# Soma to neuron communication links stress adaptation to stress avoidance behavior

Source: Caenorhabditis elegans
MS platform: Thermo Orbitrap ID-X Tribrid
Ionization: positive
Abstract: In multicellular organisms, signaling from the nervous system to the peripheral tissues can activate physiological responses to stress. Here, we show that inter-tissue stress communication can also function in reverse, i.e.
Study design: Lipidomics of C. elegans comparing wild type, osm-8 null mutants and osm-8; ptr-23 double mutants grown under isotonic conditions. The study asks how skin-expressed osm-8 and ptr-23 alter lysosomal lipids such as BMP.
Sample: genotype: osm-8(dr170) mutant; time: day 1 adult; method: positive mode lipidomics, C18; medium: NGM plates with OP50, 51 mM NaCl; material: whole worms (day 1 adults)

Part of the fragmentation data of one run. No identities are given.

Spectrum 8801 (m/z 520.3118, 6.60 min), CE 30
mz: 88.1123,279.7430,83.9655,132.3721
I(rel): 100,76,74,73

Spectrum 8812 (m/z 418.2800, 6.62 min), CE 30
mz: 88.1121,74.0963,368.2358,102.1276,179.2293,78.0289
I(rel): 100,76,76,72,67,65

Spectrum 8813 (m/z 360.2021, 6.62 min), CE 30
mz: 88.1124,186.9011,179.9349,228.1977,52.0583
I(rel): 100,49,46,42,41

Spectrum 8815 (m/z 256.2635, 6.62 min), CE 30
mz: 256.2635,111.0446,117.1526,120.8930
I(rel): 100,16,15,14

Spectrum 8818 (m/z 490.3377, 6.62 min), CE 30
mz: 88.1122,370.8002,152.9098,461.8455,122.9854,65.9468,132.1169,437.1609,60.0544,371.1937,247.7178,345.6999,109.8450,406.2451
I(rel): 100,33,32,31,30,30,29,29,29,28,28,28,28,28

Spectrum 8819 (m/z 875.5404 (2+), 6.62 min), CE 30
mz: 857.5547,858.0508,216.1224,166.1592,1548.9543,875.5389,1549.9463,367.2592,298.2003,202.1058,768.4723,467.3185,499.3037,485.2911
I(rel): 100,93,40,30,25,24,18,15,14,13,13,11,11,10

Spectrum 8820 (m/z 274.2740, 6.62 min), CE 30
mz: 274.2738,111.0804,239.1290,90.9410,193.1227,237.7351
I(rel): 100,27,26,23,21,17

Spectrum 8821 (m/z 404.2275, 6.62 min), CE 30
mz: 88.1118,238.8371,259.9576,167.1432
I(rel): 100,79,65,62

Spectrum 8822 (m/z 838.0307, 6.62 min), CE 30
mz: 184.0732,665.4565
I(rel): 100,5

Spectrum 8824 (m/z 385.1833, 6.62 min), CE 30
mz: 115.0752,97.0648,95.0853,88.1118,123.0802,57.0698
I(rel): 100,86,83,70,70,68

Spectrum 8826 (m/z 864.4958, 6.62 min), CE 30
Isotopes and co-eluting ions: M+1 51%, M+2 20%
mz: 162.9559,805.4227,184.0740,293.2471,556.3608
I(rel): 100,44,39,16,15

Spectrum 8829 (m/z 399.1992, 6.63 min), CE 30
mz: 133.7533,92.9468,186.5121,155.8931
I(rel): 100,90,83,81

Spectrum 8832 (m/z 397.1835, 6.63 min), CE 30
mz: 73.6874,184.4824,81.3003,148.9601,56.8275,180.6225,50.7246
I(rel): 100,99,98,92,91,91,91

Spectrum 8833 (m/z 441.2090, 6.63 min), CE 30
mz: 176.4845,244.0573,154.3328,213.2353
I(rel): 100,96,90,90

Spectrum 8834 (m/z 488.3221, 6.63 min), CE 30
mz: 88.1121,166.9686,56.9049
I(rel): 100,63,58

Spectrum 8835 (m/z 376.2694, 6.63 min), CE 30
mz: 88.1119,113.0602,59.0604,97.0642,51.0814
I(rel): 100,77,65,56,49

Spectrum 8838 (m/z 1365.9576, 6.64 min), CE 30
mz: 184.0732,826.5441
I(rel): 100,6

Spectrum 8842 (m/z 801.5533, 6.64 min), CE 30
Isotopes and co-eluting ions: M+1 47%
mz: 219.1742,184.0733,185.0771
I(rel): 100,68,6

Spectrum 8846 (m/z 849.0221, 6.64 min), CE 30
mz: 665.4539,146.9817,666.4576,789.4461,790.4485,487.2214,184.0734,643.4725
I(rel): 100,61,49,16,9,6,5,5

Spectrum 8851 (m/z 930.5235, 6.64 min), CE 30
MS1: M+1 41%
mz: 665.4528,146.9818,848.5206,789.4427,184.0735,239.7505,306.6977,222.8876,626.9090
I(rel): 100,23,23,20,18,12,12,10,10

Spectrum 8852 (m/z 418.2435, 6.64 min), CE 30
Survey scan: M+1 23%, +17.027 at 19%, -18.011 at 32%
mz: 88.1118,160.0265,97.0646,74.9415
I(rel): 100,54,49,42

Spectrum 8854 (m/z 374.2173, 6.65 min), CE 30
mz: 88.1119,59.0605,163.1610,362.7952
I(rel): 100,98,67,66

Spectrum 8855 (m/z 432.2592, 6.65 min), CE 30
mz: 88.1119,93.6635,61.1738,372.9575,117.5538,87.4546,305.5390
I(rel): 100,21,20,18,18,18,16

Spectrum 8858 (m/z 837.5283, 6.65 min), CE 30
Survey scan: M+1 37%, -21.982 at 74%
mz: 184.0733,146.9820,665.4520,229.3053
I(rel): 100,8,8,4

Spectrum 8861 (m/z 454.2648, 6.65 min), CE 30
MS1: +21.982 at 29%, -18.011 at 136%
mz: 109.1011,63.5528
I(rel): 100,97

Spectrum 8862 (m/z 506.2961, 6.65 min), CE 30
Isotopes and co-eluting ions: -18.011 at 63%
mz: 88.1121,243.5331
I(rel): 100,37

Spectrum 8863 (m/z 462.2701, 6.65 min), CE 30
mz: 88.1120,102.1275,159.0648,259.3163
I(rel): 100,94,54,53

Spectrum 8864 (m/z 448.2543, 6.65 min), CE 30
mz: 88.1119,75.7193,95.7612,99.8242
I(rel): 100,14,14,14

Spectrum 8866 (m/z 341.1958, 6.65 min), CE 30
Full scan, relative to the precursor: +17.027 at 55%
mz: 97.8825,123.0798,212.2323
I(rel): 100,93,92

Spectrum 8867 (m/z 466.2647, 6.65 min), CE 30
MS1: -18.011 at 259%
mz: 55.8397,56.0984,151.4059,130.4011,275.5936
I(rel): 100,90,86,82,78

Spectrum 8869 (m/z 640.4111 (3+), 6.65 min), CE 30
mz: 628.4180,628.7601,629.0886,285.1846,152.7431,325.7274,405.0846
I(rel): 100,91,53,44,42,39,38

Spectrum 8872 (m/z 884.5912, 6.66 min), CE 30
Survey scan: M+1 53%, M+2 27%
mz: 184.0732
I(rel): 100

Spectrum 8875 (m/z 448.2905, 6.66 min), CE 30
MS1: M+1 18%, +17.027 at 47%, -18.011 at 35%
mz: 88.1119,68.8122,208.7140,55.0118
I(rel): 100,18,17,17

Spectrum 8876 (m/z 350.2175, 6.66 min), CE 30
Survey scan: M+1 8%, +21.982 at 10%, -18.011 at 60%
mz: 97.0646,78.1562,160.4600,194.1567,127.3301,121.7754,237.0193,76.3216
I(rel): 100,95,91,82,80,77,77,74

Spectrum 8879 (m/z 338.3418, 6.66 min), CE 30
mz: 338.3428,90.3705
I(rel): 100,37

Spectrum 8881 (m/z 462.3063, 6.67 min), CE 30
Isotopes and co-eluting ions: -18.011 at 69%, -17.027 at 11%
mz: 88.1121,159.0653,311.3857,102.1274,455.1481,84.8676
I(rel): 100,35,34,33,32,30

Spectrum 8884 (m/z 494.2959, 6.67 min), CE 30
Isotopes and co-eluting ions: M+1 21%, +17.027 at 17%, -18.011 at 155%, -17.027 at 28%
mz: 97.0647,99.0442,64.0233,270.0661,70.8842
I(rel): 100,80,70,63,63

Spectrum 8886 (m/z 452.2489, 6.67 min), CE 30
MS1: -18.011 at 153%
mz: 89.0597,59.0602,53.9622,61.3778,93.5102,54.1903,55.7933
I(rel): 100,69,67,65,64,60,57

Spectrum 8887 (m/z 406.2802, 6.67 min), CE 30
mz: 88.1122,290.0007,251.9580,59.0059
I(rel): 100,46,41,34

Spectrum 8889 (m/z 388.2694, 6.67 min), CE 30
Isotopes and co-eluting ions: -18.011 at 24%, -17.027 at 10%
mz: 88.1119,102.1275,55.9845,57.0561
I(rel): 100,16,15,15

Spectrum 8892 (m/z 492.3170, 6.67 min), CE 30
mz: 88.1120,59.0603,102.1278,173.3534,93.2123,54.1534,72.6668
I(rel): 100,81,80,73,72,66,60

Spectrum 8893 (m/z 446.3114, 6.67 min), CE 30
mz: 88.1121,59.0603,102.1278,55.3009
I(rel): 100,24,21,16

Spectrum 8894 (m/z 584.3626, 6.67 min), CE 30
mz: 120.0574,84.0808,123.1170,202.1076,216.1236,89.0597,166.1594,285.1833,88.1118,284.1874,133.0855,567.3634,306.1699,284.6845
I(rel): 100,100,92,74,72,66,60,47,44,41,40,38,37,36

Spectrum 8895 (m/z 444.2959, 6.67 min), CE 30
mz: 88.1119,59.0602,63.8943,136.0582
I(rel): 100,43,27,27

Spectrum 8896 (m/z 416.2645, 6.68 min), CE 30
mz: 88.1120,119.0857,102.1279,123.0798
I(rel): 100,52,47,36

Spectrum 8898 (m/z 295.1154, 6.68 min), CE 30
mz: 295.1151,52.8854
I(rel): 100,26

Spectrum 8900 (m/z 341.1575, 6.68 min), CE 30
mz: 341.1539,272.4534,59.0167
I(rel): 100,75,61

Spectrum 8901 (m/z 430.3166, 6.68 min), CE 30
mz: 88.1120,59.0604,317.7667,258.5580,64.7341,87.8340,238.6662
I(rel): 100,36,36,36,34,32,32

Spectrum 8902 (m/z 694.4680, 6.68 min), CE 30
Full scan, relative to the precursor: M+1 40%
mz: 119.0855,370.3864,184.0747,222.2110
I(rel): 100,23,21,20

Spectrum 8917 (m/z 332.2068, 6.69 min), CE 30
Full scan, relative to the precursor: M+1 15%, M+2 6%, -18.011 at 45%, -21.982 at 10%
mz: 101.0594,53.4333,58.0832
I(rel): 100,67,59

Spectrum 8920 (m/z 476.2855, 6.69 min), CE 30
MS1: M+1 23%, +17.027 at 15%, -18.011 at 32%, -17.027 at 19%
mz: 88.1122,225.6324,56.7668,67.9762,139.1957,96.2954
I(rel): 100,57,56,56,54,51

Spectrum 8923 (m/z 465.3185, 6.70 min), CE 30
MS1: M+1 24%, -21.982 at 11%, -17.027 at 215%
mz: 465.3226,126.8932,458.8547,220.9384,237.1502
I(rel): 100,45,44,41,38

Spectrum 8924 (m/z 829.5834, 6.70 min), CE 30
mz: 184.0733,185.0765,186.0776,219.1750
I(rel): 100,25,17,7

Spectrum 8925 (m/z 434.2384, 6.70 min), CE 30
mz: 88.1123,59.0604,74.0965,113.0593,375.7080,62.9292
I(rel): 100,52,50,47,42,30

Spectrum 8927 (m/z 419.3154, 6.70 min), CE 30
mz: 149.0235,71.0856,59.0603,57.0699,85.1012,123.0410,78.9029,350.7145,101.9220
I(rel): 100,99,99,61,46,39,32,31,29

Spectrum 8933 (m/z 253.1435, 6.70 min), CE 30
mz: 253.1416,70.0567,57.9664,224.9825,183.0061,80.9743
I(rel): 100,87,85,83,78,76

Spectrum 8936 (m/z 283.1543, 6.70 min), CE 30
mz: 283.1522,154.1857,75.9428
I(rel): 100,83,75

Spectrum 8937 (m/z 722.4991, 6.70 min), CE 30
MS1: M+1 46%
mz: 119.0856,232.5724,85.3204,146.5412,226.6408
I(rel): 100,43,42,41,37

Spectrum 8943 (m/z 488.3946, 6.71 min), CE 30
mz: 88.1122,59.0604,59.4878,103.8875,55.0876
I(rel): 100,52,27,26,26

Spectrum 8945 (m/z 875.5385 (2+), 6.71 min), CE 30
mz: 857.5479,858.0527,166.1590,1548.9271,1549.9551,216.1236,467.3160,184.0740,298.2007,850.5376,608.8989,858.5386,285.1808,1133.7263
I(rel): 100,92,41,31,22,19,17,16,14,14,14,12,12,12

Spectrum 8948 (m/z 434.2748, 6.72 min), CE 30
mz: 88.1119,74.0963,59.0603,340.1310
I(rel): 100,70,48,34

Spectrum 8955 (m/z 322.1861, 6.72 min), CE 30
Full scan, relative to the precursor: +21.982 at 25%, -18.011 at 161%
mz: 181.3740,77.1165,192.1246,65.3717
I(rel): 100,95,77,70

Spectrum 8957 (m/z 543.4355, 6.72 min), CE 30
mz: 543.4352,342.3273,343.3305,88.1120,341.3239,60.0099
I(rel): 100,100,95,94,72,51

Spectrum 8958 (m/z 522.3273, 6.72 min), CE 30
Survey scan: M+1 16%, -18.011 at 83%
mz: 88.1119,86.2941,109.6705,59.0604,102.1271,69.3024,103.1661
I(rel): 100,65,60,59,52,52,52

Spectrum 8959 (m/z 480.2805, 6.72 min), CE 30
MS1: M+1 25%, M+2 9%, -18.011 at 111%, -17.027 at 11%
mz: 88.1122,81.0259,69.9565,171.8500
I(rel): 100,80,79,78

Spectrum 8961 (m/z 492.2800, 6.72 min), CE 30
mz: 102.1275,88.1118,74.0966,59.0604,450.6833,70.9814,99.9177
I(rel): 100,66,44,40,36,33,31

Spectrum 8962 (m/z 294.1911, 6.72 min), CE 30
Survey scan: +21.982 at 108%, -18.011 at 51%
mz: 221.1177,275.1002,151.7663,55.4558,149.4003,107.1231,173.3554
I(rel): 100,94,88,86,85,83,77

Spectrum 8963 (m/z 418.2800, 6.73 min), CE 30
mz: 88.1121,59.0605,74.0966,102.1274,97.0646,163.1811
I(rel): 100,58,46,40,40,36

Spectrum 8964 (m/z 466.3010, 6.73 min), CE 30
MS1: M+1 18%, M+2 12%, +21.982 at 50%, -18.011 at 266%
mz: 369.2574,190.4835,97.0646,226.6944,61.0436
I(rel): 100,98,94,88,83

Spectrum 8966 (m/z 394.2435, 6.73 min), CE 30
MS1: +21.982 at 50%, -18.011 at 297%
mz: 88.1119,101.0594,342.0434,383.8974
I(rel): 100,73,69,66

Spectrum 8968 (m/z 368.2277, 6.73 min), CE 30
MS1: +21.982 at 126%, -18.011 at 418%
mz: 125.5754,76.7959,142.0188
I(rel): 100,93,87

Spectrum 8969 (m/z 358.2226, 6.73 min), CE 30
mz: 88.1119,102.1279,78.2180,166.0109,65.3685,61.2902,100.4449,58.3850,55.7604
I(rel): 100,37,33,32,32,29,27,27,27

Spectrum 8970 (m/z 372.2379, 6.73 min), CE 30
mz: 88.1120,74.0966,102.1277,335.3479
I(rel): 100,39,36,29

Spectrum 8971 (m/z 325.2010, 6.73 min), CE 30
mz: 229.4763,66.8474,71.6855,120.4699
I(rel): 100,98,90,86

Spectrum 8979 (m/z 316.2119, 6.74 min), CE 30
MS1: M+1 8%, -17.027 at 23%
mz: 316.2145,88.1121,102.0913,113.7486,58.6412,67.6482,100.6848,140.4435,55.7408,178.6604
I(rel): 100,93,54,53,51,51,50,48,45,44

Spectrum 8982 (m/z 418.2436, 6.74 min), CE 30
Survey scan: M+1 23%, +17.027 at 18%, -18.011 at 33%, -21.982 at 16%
mz: 88.1121,74.0968,192.0414,59.0603,383.7969,90.9570
I(rel): 100,34,33,32,29,27

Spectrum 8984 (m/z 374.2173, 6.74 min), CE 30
mz: 88.1118,236.8350,74.0959,200.9664
I(rel): 100,41,37,36

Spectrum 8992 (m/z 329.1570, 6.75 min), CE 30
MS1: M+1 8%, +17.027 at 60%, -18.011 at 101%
mz: 255.1197,329.1571,87.7047,95.4895,123.0418,66.8360,102.7312,75.4366
I(rel): 100,76,62,57,56,56,54,52

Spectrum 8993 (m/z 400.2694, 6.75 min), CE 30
mz: 88.1122,102.1278,158.2081,50.3712,128.3687,201.4157,221.6659,56.8178
I(rel): 100,56,38,34,34,32,31,29

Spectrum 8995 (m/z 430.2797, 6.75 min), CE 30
mz: 88.1120,92.2334,59.0602,99.5718,65.9370
I(rel): 100,30,30,26,25

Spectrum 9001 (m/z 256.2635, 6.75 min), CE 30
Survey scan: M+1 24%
mz: 256.2625,91.7334,132.6241,158.2054,224.7049,59.5520,100.4076
I(rel): 100,20,19,17,17,17,16

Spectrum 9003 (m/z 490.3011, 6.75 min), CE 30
mz: 88.1119,59.0601,53.4836,70.7454
I(rel): 100,47,33,28

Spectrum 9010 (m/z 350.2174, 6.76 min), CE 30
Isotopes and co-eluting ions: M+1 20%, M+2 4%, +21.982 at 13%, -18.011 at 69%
mz: 199.0992,154.9577,99.0438,53.9873,113.0605
I(rel): 100,99,95,93,88

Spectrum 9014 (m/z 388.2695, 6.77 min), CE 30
mz: 88.1119,276.0948,97.0653,111.1316
I(rel): 100,15,13,12

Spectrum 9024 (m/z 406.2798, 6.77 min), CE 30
mz: 88.1121,70.1981,101.0602,115.7261,72.9889,72.4598
I(rel): 100,75,72,68,63,57

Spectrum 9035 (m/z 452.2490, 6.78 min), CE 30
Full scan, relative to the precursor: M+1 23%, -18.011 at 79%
mz: 133.0861,89.0595,60.9027,117.0919,54.0604
I(rel): 100,80,48,47,44

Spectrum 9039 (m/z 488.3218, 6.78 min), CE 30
mz: 88.1118,444.3024,51.9134,75.0577,60.9025,234.7400
I(rel): 100,36,36,35,34,32

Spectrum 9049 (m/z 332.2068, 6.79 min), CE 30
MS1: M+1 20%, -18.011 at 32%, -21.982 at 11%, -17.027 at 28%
mz: 88.1117,77.5888,105.8218,118.6407,126.1115,84.0830
I(rel): 100,76,75,70,70,64

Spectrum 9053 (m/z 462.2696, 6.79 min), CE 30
mz: 88.1122,102.1277,160.0690,125.8908,59.0604,159.0645
I(rel): 100,59,49,43,41,37

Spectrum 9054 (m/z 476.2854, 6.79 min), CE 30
mz: 88.1123,59.0603,97.0646,102.1279,419.0495,318.6738
I(rel): 100,54,50,41,38,33

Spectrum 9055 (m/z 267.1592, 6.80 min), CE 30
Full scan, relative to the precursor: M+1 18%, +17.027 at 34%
mz: 267.1565,123.0800,50.9580
I(rel): 100,79,65
